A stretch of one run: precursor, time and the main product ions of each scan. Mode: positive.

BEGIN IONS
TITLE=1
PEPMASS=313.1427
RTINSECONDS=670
91.0554 77
149.0225 100
183.1075 5
205.0831 38
221.1240 3
221.1565 4
222.1136 9
227.9924 4
239.0661 10
245.2299 4
253.0751 6
269.0306 4
296.1948 11
313.1384 52
END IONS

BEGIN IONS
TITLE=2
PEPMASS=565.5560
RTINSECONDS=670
281.2827 4
281.3017 8
282.2835 8
286.1600 6
286.1782 14
299.3043 10
309.3284 26
310.3051 12
310.3212 8
548.3393 11
565.5547 100
END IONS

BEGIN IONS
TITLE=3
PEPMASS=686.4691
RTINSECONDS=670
149.0229 34
167.0325 6
205.0877 10
261.1436 2
279.1587 41
343.0238 9
357.0649 3
391.2845 100
408.3228 6
430.0853 2
431.0844 3
431.1179 2
523.4761 6
686.4672 21
END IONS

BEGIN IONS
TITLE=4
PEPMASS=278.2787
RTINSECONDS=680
98.9761 36
104.9924 5
121.0288 6
149.0226 100
158.0119 84
159.0120 4
200.9740 2
205.0851 41
218.0064 4
218.0275 7
218.0622 17
243.1237 6
261.2314 2
261.2495 3
END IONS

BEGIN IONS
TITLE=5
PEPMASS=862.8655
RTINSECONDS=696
519.5136 5
521.5290 1
533.5269 11
535.5427 2
547.5434 3
561.5635 1
563.5044 1
563.5770 6
575.5756 3
577.5884 3
589.5132 1
589.5906 10
591.6067 39
603.6072 3
605.6210 2
617.6199 1
845.8472 4
862.8578 100
END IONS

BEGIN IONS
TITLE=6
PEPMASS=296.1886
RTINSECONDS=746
121.0280 3
149.0231 100
205.0857 19
279.1589 22
END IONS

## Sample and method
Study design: Tibialis anterior muscle from wild type mice and mdx/mTR mice, a model of muscular dystrophy, was profiled by metabolomics and shotgun lipidomics. The two genotype groups (6 mice each) are compared.
Method: positive mode
Run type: pooled QC
Dataset: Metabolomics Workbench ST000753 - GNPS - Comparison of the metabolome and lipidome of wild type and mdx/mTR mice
